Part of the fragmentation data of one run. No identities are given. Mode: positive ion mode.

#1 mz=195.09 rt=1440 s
major (> 20 %) at m/z 137.962	176.933	133.069	89.078.
moderate (5–20 %) at m/z 134.975	166.107	153.171	148.862	80.917	106.892	137.075	174.924.
minor (≤ 5 %) at m/z 166.987	150.989	124.036	120.858.

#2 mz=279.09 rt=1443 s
major (> 20 %) at m/z 204.897	148.887	200.896	246.872.
moderate (5–20 %) at m/z 260.996	222.881	233.015.
minor (≤ 5 %) at m/z 211.027	220.931.

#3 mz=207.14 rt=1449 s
major (> 20 %) at m/z 150.920	174.887	88.874	133.037	145.000	188.978	164.978.
moderate (5–20 %) at m/z 148.920	71.927	176.940	179.022	161.955	129.048	80.878	189.931.
minor (≤ 5 %) at m/z 173.871.

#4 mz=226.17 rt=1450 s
major (> 20 %) at m/z 169.933	183.889	207.946	194.066.
moderate (5–20 %) at m/z 181.068	198.103	107.943	166.019	142.044	151.039.
minor (≤ 5 %) at m/z 195.122	159.131	169.058	197.044	209.047	150.035	162.124	80.883.

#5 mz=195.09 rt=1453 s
major (> 20 %) at m/z 162.803	137.862	176.872.
minor (≤ 5 %) at m/z 89.004	149.040	161.999	135.019	167.175.

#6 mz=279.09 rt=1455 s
major (> 20 %) at m/z 148.828	200.946	246.941.
moderate (5–20 %) at m/z 232.957	261.143	221.023	210.899.

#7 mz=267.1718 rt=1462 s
major (> 20 %) at m/z 249.009	210.861	234.969	98.862.
moderate (5–20 %) at m/z 231.049	209.065	221.000	224.023	182.153	207.027	154.953	152.966	122.962	124.851	210.095	250.914	179.093	188.788.

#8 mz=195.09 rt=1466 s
major (> 20 %) at m/z 162.853	137.881	176.830.
moderate (5–20 %) at m/z 133.028	88.938	148.906	151.031	80.883	159.201.
minor (≤ 5 %) at m/z 153.066.

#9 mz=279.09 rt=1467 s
major (> 20 %) at m/z 148.860	201.083	246.995.
moderate (5–20 %) at m/z 232.970	222.987.
minor (≤ 5 %) at m/z 251.020	203.821.

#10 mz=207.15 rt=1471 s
major (> 20 %) at m/z 150.910	132.914	144.999	189.031	88.900	164.958.
moderate (5–20 %) at m/z 160.945	71.980	178.905	128.863	162.899	161.977.
minor (≤ 5 %) at m/z 173.794	72.976	90.964	146.958	149.024	123.125.

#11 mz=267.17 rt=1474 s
major (> 20 %) at m/z 249.173	234.871	220.878	210.884	230.999	206.942.
moderate (5–20 %) at m/z 217.205	98.877	154.905	116.917	192.877	209.111	225.012	176.974	184.977	182.077	190.094	199.003.

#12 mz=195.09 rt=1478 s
major (> 20 %) at m/z 137.911	176.934	133.103	88.960.
moderate (5–20 %) at m/z 130.823	149.123	134.993	166.886	153.012	136.832	135.902	150.885	177.947.
minor (≤ 5 %) at m/z 138.989	179.788	58.941.

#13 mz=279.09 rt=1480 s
major (> 20 %) at m/z 204.783	148.879	200.925	246.951.
moderate (5–20 %) at m/z 223.151	232.888.
minor (≤ 5 %) at m/z 220.937	261.091.

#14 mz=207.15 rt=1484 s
major (> 20 %) at m/z 151.052	133.028	188.944	88.887	145.103.
moderate (5–20 %) at m/z 164.972	161.066	130.924	147.025.
minor (≤ 5 %) at m/z 71.976	122.959.

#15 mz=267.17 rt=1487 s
major (> 20 %) at m/z 248.972	211.028	231.009	220.972	235.066	209.055	199.002	225.134	238.984.
moderate (5–20 %) at m/z 206.960	150.924	212.967	223.915	250.911	191.051	249.914	173.063	205.032.

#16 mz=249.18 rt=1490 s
major (> 20 %) at m/z 231.039.
moderate (5–20 %) at m/z 216.767	203.085	205.030	189.128.
minor (≤ 5 %) at m/z 191.011	212.927	207.097	133.007.

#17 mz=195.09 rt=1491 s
major (> 20 %) at m/z 137.985	176.918.
moderate (5–20 %) at m/z 167.011	132.893	149.062	152.999	137.017	150.945	118.950	116.943	145.011.
minor (≤ 5 %) at m/z 120.858	92.999	108.999.

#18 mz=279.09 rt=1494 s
major (> 20 %) at m/z 204.789	148.878	246.971	200.898.
moderate (5–20 %) at m/z 222.930	261.017.

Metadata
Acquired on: LTQ Orbitrap XL
Preparation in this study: LC-HRMS/MS on LTQ Orbitrap XL, positive electrospray ionization mode.
Study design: Non-target screening of polar organic contaminants in Swiss wastewater effluent using high resolution MS/MS.
This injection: material: wastewater effluent; method: positive mode, LTQ Orbitrap XL
Data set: Characterising Swiss Wastewater with HR-MS/MS 2014
Accession: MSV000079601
